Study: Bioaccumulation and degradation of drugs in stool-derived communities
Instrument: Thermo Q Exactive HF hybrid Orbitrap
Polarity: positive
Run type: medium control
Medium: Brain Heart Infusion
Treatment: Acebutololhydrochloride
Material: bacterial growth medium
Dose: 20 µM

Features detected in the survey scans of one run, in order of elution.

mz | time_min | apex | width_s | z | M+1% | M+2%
142.0863 | 1.03 | 3.5e5 | 9 | - | - | -
449.2371 | 1.04 | 1.7e6 | 8 | 1 | 22 | -
228.0868 | 1.04 | 8.2e5 | 7 | - | - | -
188.0917 | 1.04 | 6.3e5 | 6 | - | - | -
277.0854 | 1.04 | 3.8e5 | 6 | - | - | -
127.0868 | 1.04 | 3.3e5 | 9 | - | - | -
197.0923 | 1.05 | 2.9e6 | 9 | 1 | 13 | -
146.1176 | 1.05 | 2.0e6 | 4 | - | - | -
139.0502 | 1.05 | 1.3e6 | 4 | - | - | -
465.1068 | 1.05 | 5.5e5 | 4 | - | - | -
522.1648 | 1.05 | 4.5e5 | 3 | - | - | -
245.1496 | 1.05 | 1.9e6 | 9 | 1 | 15 | -
274.1761 | 1.05 | 7.3e5 | 11 | - | - | -
212.1282 | 1.05 | 6.7e5 | 10 | - | - | -
154.0499 | 1.05 | 5.0e5 | 7 | - | - | -
217.1336 | 1.05 | 3.6e5 | 12 | - | - | -
215.1391 | 1.06 | 4.4e6 | 21 | - | - | -
198.0759 | 1.06 | 3.9e5 | 5 | - | - | -
205.0972 | 1.06 | 3.9e5 | 6 | - | - | -
249.0845 | 1.07 | 2.4e6 | 2 | - | - | -
440.2142 | 1.07 | 1.4e6 | 4 | 1 | 21 | -
236.1006 | 1.07 | 1.0e6 | 5 | - | - | -
462.1961 | 1.07 | 3.6e5 | 5 | - | - | -
185.0710 | 1.07 | 3.4e5 | 8 | - | - | -
648.3275 | 1.07 | 3.3e5 | 8 | - | - | -
322.0485 | 1.07 | 3.8e6 | 5 | 1 | 16 | 7
453.1982 | 1.07 | 3.5e6 | 3 | 1 | 24 | -
186.1237 | 1.07 | 2.1e6 | 6 | - | - | -
507.1175 | 1.07 | 1.7e6 | 3 | 1 | 28 | -
363.0749 | 1.07 | 9.9e5 | 5 | 1 | 21 | 28
229.0641 | 1.07 | 7.1e5 | 6 | - | - | -
283.1290 | 1.07 | 4.7e5 | 7 | - | - | -
281.0220 | 1.07 | 4.5e5 | 4 | - | - | -
196.0970 | 1.07 | 3.3e5 | 9 | - | - | -
297.1442 | 1.07 | 3.3e5 | 24 | - | - | -
261.0905 | 1.08 | 3.0e6 | 5 | 1 | 11 | -
163.1230 | 1.08 | 2.9e6 | 8 | - | - | -
541.1052 | 1.08 | 7.8e5 | 3 | - | - | -
268.0728 | 1.08 | 5.3e5 | 5 | - | - | -
473.2608 | 1.08 | 5.2e5 | 11 | - | - | -
222.0795 | 1.08 | 4.9e5 | 7 | - | - | -
241.1183 | 1.08 | 4.2e5 | 8 | - | - | -
356.0363 | 1.09 | 7.0e5 | 5 | - | - | -
509.1334 | 1.09 | 6.4e5 | 4 | - | - | -
240.1343 | 1.09 | 5.2e5 | 9 | - | - | -
229.1333 | 1.09 | 2.6e6 | 16 | 1 | 14 | -
158.1289 | 1.09 | 6.3e5 | 6 | - | - | -
438.1985 | 1.10 | 2.0e6 | 4 | 1 | 20 | -
460.1807 | 1.10 | 6.4e5 | 3 | - | - | -
526.1056 | 1.10 | 5.6e5 | 5 | - | - | -
492.1179 | 1.11 | 7.2e5 | 5 | - | - | -
196.1528 | 1.11 | 6.8e5 | 9 | - | - | -
243.1485 | 1.11 | 5.5e5 | 6 | - | - | -
164.1264 | 1.11 | 3.4e5 | 7 | - | - | -
229.1184 | 1.12 | 4.6e6 | 6 | 1 | 10 | -
232.0830 | 1.12 | 6.2e5 | 9 | - | - | -
151.0809 | 1.12 | 4.1e5 | 7 | - | - | -
269.0930 | 1.12 | 3.4e5 | 9 | - | - | -
198.1238 | 1.12 | 3.3e6 | 8 | 1 | 13 | -
138.0914 | 1.12 | 8.2e5 | 12 | - | - | -
248.1132 | 1.12 | 8.0e5 | 11 | - | - | -
214.1339 | 1.13 | 8.7e5 | 9 | - | - | -
84.0448 | 1.13 | 6.7e5 | 9 | - | - | -
258.1336 | 1.13 | 6.4e5 | 16 | - | - | -
250.0591 | 1.13 | 4.6e5 | 6 | - | - | -
279.0832 | 1.13 | 4.1e5 | 8 | - | - | -
195.1493 | 1.14 | 4.7e6 | 10 | - | - | -
153.0659 | 1.14 | 2.5e6 | 4 | 1 | 8 | -
152.0707 | 1.14 | 1.6e6 | 7 | - | - | -
176.0918 | 1.14 | 1.2e6 | 4 | - | - | -
193.0585 | 1.14 | 9.6e5 | 4 | - | - | -
253.1181 | 1.14 | 9.1e5 | 13 | - | - | -
181.0795 | 1.14 | 8.7e5 | 8 | - | - | -
116.1072 | 1.14 | 8.2e5 | 7 | - | - | -
404.1544 | 1.14 | 5.9e5 | 4 | - | - | -
281.1860 | 1.14 | 4.4e5 | 10 | - | - | -
72.0449 | 1.14 | 4.3e5 | 7 | - | - | -
371.2290 | 1.14 | 3.7e5 | 11 | - | - | -
365.0909 | 1.14 | 3.7e5 | 6 | - | - | -
209.1285 | 1.14 | 3.5e5 | 11 | - | - | -
374.2286 | 1.14 | 3.5e5 | 20 | - | - | -
355.1863 | 1.14 | 3.3e5 | 11 | - | - | -
234.0850 | 1.14 | 3.7e6 | 7 | - | - | -
247.1112 | 1.14 | 3.3e6 | 10 | - | - | -
324.0642 | 1.14 | 1.2e6 | 6 | 1 | 19 | -
185.1114 | 1.14 | 1.0e6 | 8 | - | - | -
105.0662 | 1.14 | 7.7e5 | 6 | - | - | -
271.1765 | 1.14 | 6.9e5 | 7 | - | - | -
494.1339 | 1.14 | 6.7e5 | 5 | - | - | -
264.0747 | 1.14 | 4.3e5 | 6 | - | - | -
281.1067 | 1.14 | 3.8e5 | 5 | - | - | -
415.1644 | 1.14 | 3.6e5 | 2 | - | - | -
98.0604 | 1.14 | 3.4e5 | 5 | - | - | -
173.1074 | 1.14 | 3.3e5 | 7 | - | - | -
79.0347 | 1.15 | 4.0e5 | 11 | - | - | -
129.0660 | 1.16 | 8.5e5 | 7 | - | - | -
136.0428 | 1.16 | 6.2e5 | 6 | - | - | -
283.0515 | 1.16 | 9.8e5 | 8 | - | - | -
213.0872 | 1.16 | 7.5e5 | 5 | - | - | -
190.0975 | 1.16 | 4.8e5 | 9 | - | - | -
445.1806 | 1.16 | 4.8e5 | 4 | - | - | -
487.2304 | 1.16 | 4.4e5 | 5 | - | - | -
89.1158 | 1.16 | 4.2e5 | 13 | - | - | -
353.0546 | 1.16 | 4.0e5 | 6 | - | - | -
235.0885 | 1.16 | 3.3e5 | 7 | - | - | -
290.1534 | 1.17 | 4.7e6 | 7 | 1 | 14 | 5
267.0775 | 1.17 | 4.0e6 | 7 | 1 | 14 | 6
166.0976 | 1.17 | 3.6e6 | 13 | - | - | -
248.1008 | 1.17 | 2.1e6 | 8 | - | - | -
215.1179 | 1.17 | 1.9e6 | 7 | - | - | -
312.0279 | 1.17 | 1.2e6 | 5 | 1 | 14 | -
128.1071 | 1.17 | 1.0e6 | 11 | - | - | -
233.1132 | 1.17 | 8.7e5 | 14 | - | - | -
477.1182 | 1.17 | 7.9e5 | 4 | - | - | -
423.1989 | 1.17 | 6.9e5 | 5 | - | - | -
251.1756 | 1.17 | 6.9e5 | 11 | - | - | -
61.2732 | 1.17 | 6.8e5 | 8 | - | - | -
303.1483 | 1.17 | 5.4e5 | 7 | - | - | -
509.2120 | 1.17 | 5.2e5 | 4 | - | - | -
61.2742 | 1.17 | 4.5e5 | 7 | - | - | -
227.0851 | 1.17 | 3.7e5 | 8 | - | - | -
210.1238 | 1.17 | 3.7e5 | 12 | - | - | -
260.1057 | 1.18 | 1.5e6 | 9 | 1 | 14 | -
307.0488 | 1.18 | 1.0e6 | 6 | - | - | -
282.1198 | 1.18 | 4.4e6 | 8 | 1 | 10 | -
298.1163 | 1.18 | 4.1e6 | 9 | - | - | -
293.1132 | 1.18 | 2.6e6 | 6 | - | - | -
100.0397 | 1.18 | 1.4e6 | 6 | - | - | -
263.1238 | 1.18 | 1.3e6 | 14 | - | - | -
250.1163 | 1.18 | 9.7e5 | 9 | - | - | -
117.0661 | 1.18 | 4.2e5 | 6 | - | - | -
328.9155 | 1.19 | 4.7e5 | 11 | - | - | -
323.1117 | 1.19 | 3.6e5 | 10 | - | - | -
95.0608 | 1.20 | 3.4e5 | 11 | - | - | -
156.1133 | 1.20 | 1.1e6 | 9 | - | - | -
295.1112 | 1.20 | 6.6e5 | 10 | - | - | -
206.0561 | 1.20 | 6.3e5 | 6 | - | - | -
278.1864 | 1.21 | 4.4e5 | 9 | - | - | -
111.0920 | 1.22 | 4.6e6 | 8 | 1 | 6 | -
156.1385 | 1.22 | 4.3e5 | 9 | - | - | -
222.0874 | 1.22 | 6.6e5 | 8 | - | - | -
278.1408 | 1.22 | 5.1e5 | 10 | - | - | -
182.0925 | 1.22 | 3.8e5 | 8 | - | - | -
86.0604 | 1.23 | 3.1e6 | 2 | - | - | -
139.1230 | 1.23 | 1.2e6 | 8 | 1 | 11 | -
177.1387 | 1.23 | 5.8e5 | 9 | - | - | -
231.0798 | 1.24 | 5.5e5 | 7 | - | - | -
376.0592 | 1.24 | 5.5e5 | 8 | - | - | -
301.1297 | 1.24 | 4.3e6 | 10 | 1 | 18 | -
211.1078 | 1.24 | 2.0e6 | 11 | - | - | -
127.0391 | 1.24 | 1.5e6 | 9 | - | - | -
314.0902 | 1.24 | 9.9e5 | 9 | - | - | -
239.1391 | 1.24 | 7.4e5 | 11 | 1 | 20 | -
299.1198 | 1.24 | 7.1e5 | 10 | - | - | -
69.0328 | 1.24 | 4.7e5 | 8 | - | - | -
573.2434 | 1.24 | 4.1e5 | 7 | - | - | -
439.2552 | 1.24 | 3.7e5 | 19 | - | - | -
167.0897 | 1.24 | 3.7e5 | 9 | - | - | -
231.1340 | 1.25 | 1.7e6 | 8 | 1 | 11 | -
321.1923 | 1.25 | 1.1e6 | 7 | - | - | -
69.0340 | 1.25 | 3.4e5 | 6 | - | - | -
120.0810 | 1.26 | 2.5e6 | 10 | 1 | 9 | -
166.0864 | 1.26 | 4.0e6 | 12 | - | - | -
311.0737 | 1.26 | 7.8e5 | 9 | - | - | -
447.1990 | 1.26 | 3.8e5 | 7 | - | - | -
169.0584 | 1.27 | 2.0e6 | 5 | - | - | -
239.1755 | 1.27 | 6.2e5 | 9 | - | - | -
259.1290 | 1.27 | 5.7e5 | 9 | - | - | -
260.1121 | 1.27 | 5.3e5 | 5 | - | - | -
146.0813 | 1.27 | 4.1e5 | 9 | - | - | -
81.0174 | 1.28 | 2.4e6 | 15 | - | - | -
242.0222 | 1.28 | 3.9e5 | 4 | - | - | -
230.1024 | 1.29 | 1.8e6 | 37 | - | - | -
227.0114 | 1.29 | 5.5e5 | 5 | - | - | -
140.0529 | 1.29 | 3.6e5 | 5 | - | - | -
195.1129 | 1.29 | 1.1e6 | 7 | - | - | -
344.0541 | 1.29 | 3.8e5 | 5 | - | - | -
159.0765 | 1.29 | 3.3e5 | 11 | - | - | -
132.0657 | 1.30 | 1.2e6 | 6 | - | - | -
156.0656 | 1.30 | 4.3e5 | 9 | - | - | -
263.1054 | 1.30 | 3.8e5 | 10 | - | - | -
342.2025 | 1.31 | 4.3e6 | 17 | 1 | 19 | -
60.0450 | 1.31 | 2.8e6 | 8 | - | - | -
109.0763 | 1.31 | 2.2e6 | 22 | - | - | -
90.0553 | 1.31 | 2.2e6 | 9 | - | - | -
241.1547 | 1.31 | 2.0e6 | 8 | 1 | 15 | -
181.1335 | 1.31 | 1.6e6 | 16 | 1 | 11 | -
158.1176 | 1.31 | 1.0e6 | 51 | - | - | -
271.1654 | 1.31 | 6.6e5 | 15 | - | - | -
144.0656 | 1.31 | 5.7e5 | 7 | - | - | -
338.3418 | 1.31 | 4.5e5 | 33 | - | - | -
223.1441 | 1.31 | 1.5e6 | 11 | 1 | 16 | -
316.1867 | 1.31 | 1.2e6 | 21 | - | - | -
446.1958 | 1.31 | 1.2e6 | 14 | - | - | -
275.1602 | 1.31 | 4.7e5 | 25 | - | - | -
168.0479 | 1.31 | 4.4e5 | 7 | - | - | -
202.1067 | 1.31 | 4.1e5 | 12 | - | - | -
167.0638 | 1.31 | 3.7e5 | 6 | - | - | -
233.1284 | 1.31 | 3.5e5 | 7 | - | - | -
224.0918 | 1.32 | 6.4e5 | 7 | - | - | -
159.0917 | 1.32 | 5.7e5 | 8 | - | - | -
168.1212 | 1.32 | 5.1e5 | 8 | - | - | -
364.1850 | 1.32 | 4.8e5 | 11 | - | - | -
102.0553 | 1.32 | 3.9e5 | 15 | - | - | -
218.9039 | 1.32 | 3.5e5 | 7 | - | - | -
216.9059 | 1.32 | 3.3e5 | 9 | - | - | -
241.1183 | 1.33 | 3.4e5 | 15 | - | - | -
338.1689 | 1.34 | 5.0e5 | 10 | - | - | -
119.0898 | 1.35 | 4.2e5 | 28 | - | - | -
161.0921 | 1.35 | 3.0e6 | 5 | 1 | 7 | -
125.1075 | 1.35 | 8.5e5 | 7 | - | - | -
223.1078 | 1.35 | 4.2e5 | 11 | - | - | -
292.1180 | 1.35 | 3.3e5 | 8 | - | - | -
136.0618 | 1.36 | 9.5e5 | 8 | - | - | -
251.1027 | 1.36 | 8.4e5 | 8 | - | - | -
225.1234 | 1.36 | 6.4e5 | 15 | - | - | -
100.1124 | 1.36 | 5.2e5 | 25 | - | - | -
255.1339 | 1.36 | 5.0e5 | 13 | - | - | -
537.5354 | 1.36 | 3.9e5 | 28 | - | - | -
72.0813 | 1.37 | 2.1e6 | 29 | - | - | -
190.1074 | 1.37 | 1.5e6 | 10 | 1 | 10 | -
249.0845 | 1.37 | 8.5e5 | 4 | - | - | -
397.2447 | 1.37 | 8.5e5 | 8 | 1 | 18 | -
115.0868 | 1.37 | 7.7e5 | 6 | - | - | -
184.0969 | 1.37 | 6.4e5 | 9 | - | - | -
257.1133 | 1.37 | 6.1e5 | 7 | - | - | -
180.0880 | 1.37 | 6.0e5 | 8 | - | - | -
143.0815 | 1.37 | 4.1e5 | 11 | - | - | -
252.1092 | 1.37 | 4.7e6 | 7 | 1 | 8 | -
201.1023 | 1.37 | 2.1e6 | 9 | - | - | -
201.1234 | 1.37 | 1.8e6 | 9 | 1 | 7 | -
322.0485 | 1.37 | 1.5e6 | 7 | - | - | -
197.0922 | 1.37 | 1.3e6 | 6 | - | - | -
169.1336 | 1.37 | 8.1e5 | 9 | - | - | -
384.3473 | 1.37 | 6.4e5 | 43 | - | - | -
253.1912 | 1.37 | 4.8e5 | 8 | - | - | -
202.1802 | 1.37 | 4.5e5 | 16 | - | - | -
121.0650 | 1.37 | 4.3e5 | 6 | - | - | -
268.1450 | 1.37 | 3.8e5 | 9 | - | - | -
453.2708 | 1.38 | 3.8e5 | 19 | - | - | -
507.1176 | 1.39 | 6.6e5 | 4 | 1 | 29 | -
492.1177 | 1.39 | 8.9e5 | 5 | - | - | -
172.0969 | 1.39 | 6.9e5 | 11 | - | - | -
414.2430 | 1.39 | 4.1e5 | 9 | - | - | -
286.1762 | 1.39 | 4.0e5 | 16 | - | - | -
74.0969 | 1.40 | 4.7e6 | 9 | - | - | -
72.0813 | 1.40 | 1.9e6 | 9 | - | - | -
316.1292 | 1.40 | 1.5e6 | 7 | - | - | -
246.1124 | 1.40 | 1.2e6 | 10 | - | - | -
158.1540 | 1.40 | 5.2e5 | 47 | - | - | -
84.0448 | 1.40 | 4.9e5 | 9 | - | - | -
273.1598 | 1.40 | 4.8e5 | 12 | - | - | -
565.5665 | 1.40 | 3.6e5 | 28 | - | - | -
142.0975 | 1.41 | 8.5e5 | 7 | - | - | -
430.2666 | 1.41 | 6.5e5 | 8 | - | - | -
390.2022 | 1.41 | 4.3e5 | 9 | - | - | -
413.2395 | 1.42 | 2.0e6 | 9 | - | - | -
360.2128 | 1.42 | 5.2e5 | 12 | - | - | -
435.2215 | 1.42 | 1.4e6 | 8 | 1 | 24 | -
193.1336 | 1.42 | 9.3e5 | 11 | 1 | 15 | -
214.1077 | 1.42 | 5.0e5 | 10 | - | - | -
457.2656 | 1.42 | 3.6e5 | 9 | - | - | -
254.1023 | 1.42 | 3.6e5 | 5 | - | - | -
317.1328 | 1.42 | 3.3e5 | 5 | - | - | -
250.0589 | 1.43 | 8.1e5 | 7 | - | - | -
263.1503 | 1.43 | 5.6e5 | 11 | - | - | -
445.1809 | 1.43 | 5.3e5 | 6 | - | - | -
299.0325 | 1.43 | 4.9e5 | 6 | - | - | -
222.0872 | 1.43 | 4.7e5 | 9 | - | - | -
232.1190 | 1.43 | 4.3e5 | 12 | - | - | -
451.1956 | 1.43 | 3.5e5 | 7 | - | - | -
195.0765 | 1.44 | 4.5e6 | 7 | 1 | 12 | -
112.0759 | 1.44 | 3.3e5 | 9 | - | - | -
110.0351 | 1.44 | 8.6e5 | 6 | - | - | -
127.0390 | 1.45 | 8.0e5 | 9 | - | - | -
125.0711 | 1.46 | 4.2e6 | 18 | - | - | -
128.0820 | 1.46 | 2.9e6 | 7 | 1 | 7 | -
215.1024 | 1.46 | 1.6e6 | 14 | - | - | -
200.0918 | 1.46 | 1.4e6 | 9 | 1 | 13 | -
248.1028 | 1.46 | 1.2e6 | 7 | - | - | -
213.1232 | 1.46 | 9.4e5 | 13 | - | - | -
572.3078 | 1.46 | 7.8e5 | 6 | 1 | 28 | -
207.1241 | 1.46 | 6.8e5 | 33 | - | - | -
240.0842 | 1.46 | 6.5e5 | 3 | - | - | -
307.1499 | 1.46 | 5.3e5 | 11 | - | - | -
417.1413 | 1.46 | 4.2e5 | 3 | - | - | -
218.1023 | 1.46 | 4.1e6 | 4 | 1 | 11 | -
206.0457 | 1.46 | 1.7e6 | 4 | - | - | -
312.0277 | 1.46 | 1.2e6 | 6 | 1 | 12 | -
267.0774 | 1.46 | 1.0e6 | 5 | - | - | -
222.0197 | 1.46 | 9.4e5 | 4 | - | - | -
127.0616 | 1.46 | 8.4e5 | 6 | - | - | -
395.1596 | 1.46 | 5.5e5 | 4 | - | - | -
312.1344 | 1.47 | 1.8e6 | 12 | - | - | -
104.1073 | 1.48 | 2.3e6 | 9 | - | - | -
290.1534 | 1.48 | 9.0e5 | 5 | - | - | -
218.0846 | 1.48 | 7.0e5 | 9 | - | - | -
186.0760 | 1.48 | 5.6e5 | 11 | - | - | -
312.1916 | 1.48 | 5.5e5 | 19 | - | - | -
225.1597 | 1.48 | 1.3e6 | 11 | - | - | -
181.0607 | 1.48 | 8.4e5 | 7 | - | - | -
198.0874 | 1.50 | 5.5e5 | 7 | - | - | -
183.0765 | 1.50 | 3.4e5 | 9 | - | - | -
154.0862 | 1.51 | 2.5e6 | 9 | - | - | -
178.0975 | 1.51 | 1.7e6 | 9 | - | - | -
381.2188 | 1.51 | 5.1e5 | 10 | - | - | -
150.0914 | 1.51 | 7.9e5 | 16 | - | - | -
70.0656 | 1.51 | 5.5e5 | 19 | - | - | -
315.1704 | 1.51 | 4.2e5 | 4 | - | - | -
520.2688 | 1.52 | 3.7e6 | 5 | 1 | 32 | -
98.0967 | 1.52 | 1.1e6 | 3 | - | - | -
426.1904 | 1.52 | 5.1e5 | 6 | - | - | -
359.1936 | 1.52 | 4.0e5 | 10 | - | - | -
204.0866 | 1.52 | 3.6e5 | 5 | - | - | -
105.0701 | 1.54 | 4.1e6 | 2 | - | - | -
142.1227 | 1.54 | 1.2e6 | 9 | - | - | -
186.0595 | 1.54 | 9.2e5 | 9 | - | - | -
139.0866 | 1.54 | 6.1e5 | 3 | - | - | -
287.1632 | 1.54 | 4.6e5 | 6 | - | - | -
130.0863 | 1.55 | 3.2e6 | 10 | 1 | 10 | -
118.1228 | 1.55 | 1.7e6 | 7 | - | - | -
247.0912 | 1.55 | 8.9e5 | 10 | - | - | -
130.1227 | 1.55 | 7.0e5 | 7 | - | - | -
89.0601 | 1.55 | 5.9e5 | 65 | - | - | -
134.0965 | 1.55 | 4.5e5 | 8 | - | - | -
558.2923 | 1.55 | 4.2e5 | 4 | - | - | -
191.0485 | 1.56 | 2.5e6 | 6 | - | - | -
267.1452 | 1.56 | 1.9e6 | 10 | 1 | 14 | -
145.0760 | 1.56 | 1.5e6 | 5 | - | - | -
230.0481 | 1.56 | 1.1e6 | 5 | - | - | -
323.1241 | 1.56 | 3.8e5 | 3 | - | - | -
332.2004 | 1.56 | 3.5e5 | 7 | - | - | -
337.3184 | 1.57 | 1.2e6 | 2 | - | - | -
154.0975 | 1.57 | 1.1e6 | 5 | - | - | -
138.0914 | 1.57 | 8.5e5 | 8 | - | - | -
71.0860 | 1.57 | 4.6e5 | 6 | - | - | -
121.0762 | 1.57 | 1.9e6 | 5 | - | - | -
98.0967 | 1.57 | 1.2e6 | 5 | - | - | -
101.1076 | 1.58 | 1.1e6 | 4 | - | - | -
230.1400 | 1.58 | 4.7e5 | 29 | - | - | -
261.1444 | 1.58 | 4.5e5 | 8 | - | - | -
257.1287 | 1.58 | 4.3e5 | 9 | - | - | -
201.9910 | 1.58 | 3.7e5 | 7 | - | - | -
94.0655 | 1.59 | 4.2e6 | 5 | 1 | 10 | -
319.1184 | 1.59 | 2.4e6 | 3 | 1 | 18 | -
116.1436 | 1.59 | 1.5e6 | 20 | - | - | -
329.1905 | 1.59 | 1.2e6 | 6 | - | - | -
338.9530 | 1.59 | 1.1e6 | 8 | - | - | -
380.1497 | 1.59 | 9.0e5 | 2 | - | - | -
209.1284 | 1.59 | 7.6e5 | 8 | - | - | -
361.1734 | 1.59 | 4.7e5 | 2 | - | - | -
265.1175 | 1.59 | 3.7e5 | 5 | - | - | -
192.1493 | 1.59 | 3.6e5 | 5 | - | - | -
335.4841 | 1.59 | 1.1e6 | 8 | - | - | -
417.0950 | 1.59 | 8.0e5 | 4 | - | - | -
259.1440 | 1.59 | 7.2e5 | 14 | - | - | -
224.9956 | 1.59 | 6.1e5 | 9 | - | - | -
437.1364 | 1.59 | 5.6e5 | 8 | - | - | -
623.3397 | 1.59 | 5.3e5 | 4 | - | - | -
149.0234 | 1.59 | 4.5e5 | 14 | - | - | -
148.0968 | 1.60 | 2.3e6 | 9 | - | - | -
141.1022 | 1.60 | 2.2e6 | 7 | - | - | -
237.1597 | 1.60 | 1.4e6 | 7 | - | - | -
211.1077 | 1.60 | 1.0e6 | 3 | - | - | -
463.2410 | 1.60 | 7.7e5 | 4 | - | - | -
539.1797 | 1.60 | 6.1e5 | 6 | - | - | -
215.9955 | 1.60 | 5.4e5 | 4 | - | - | -
98.0715 | 1.60 | 4.1e5 | 7 | - | - | -
201.0868 | 1.60 | 3.4e5 | 3 | - | - | -
195.1492 | 1.61 | 1.8e6 | 7 | - | - | -
140.0819 | 1.61 | 1.6e6 | 6 | - | - | -
136.0567 | 1.61 | 1.3e6 | 2 | - | - | -
136.0908 | 1.61 | 1.1e6 | 2 | - | - | -
343.0588 | 1.61 | 9.8e5 | 6 | - | - | -
319.2011 | 1.61 | 9.3e5 | 4 | - | - | -
570.3132 | 1.61 | 7.3e5 | 5 | - | - | -
242.2844 | 1.61 | 3.5e5 | 5 | - | - | -
136.0557 | 1.62 | 1.5e6 | 6 | - | - | -
384.0855 | 1.62 | 6.1e5 | 7 | - | - | -
287.0693 | 1.62 | 5.7e5 | 5 | - | - | -
136.0714 | 1.62 | 5.6e5 | 4 | - | - | -
185.0920 | 1.62 | 5.4e5 | 7 | - | - | -
316.1492 | 1.62 | 3.9e5 | 9 | - | - | -
378.1885 | 1.63 | 4.0e6 | 5 | 1 | 18 | -
227.1501 | 1.63 | 8.2e5 | 6 | - | - | -
284.1605 | 1.63 | 8.2e5 | 6 | - | - | -
374.1741 | 1.63 | 6.8e5 | 7 | - | - | -
60.7837 | 1.63 | 4.5e5 | 7 | - | - | -
84.5527 | 1.63 | 2.6e6 | 7 | - | - | -
84.5544 | 1.63 | 1.6e6 | 8 | - | - | -
338.0791 | 1.63 | 1.3e6 | 6 | - | - | -
277.0132 | 1.63 | 1.2e6 | 5 | - | - | -
673.4170 | 1.63 | 1.1e6 | 2 | 1 | 48 | -
315.1447 | 1.63 | 1.1e6 | 6 | - | - | -
244.1305 | 1.63 | 3.8e5 | 9 | - | - | -
116.1072 | 1.64 | 7.3e5 | 11 | - | - | -
376.1864 | 1.64 | 6.7e5 | 4 | - | - | -
266.1633 | 1.64 | 6.6e5 | 10 | - | - | -
139.9633 | 1.64 | 6.0e5 | 10 | - | - | -
507.2429 | 1.64 | 5.7e5 | 4 | - | - | -
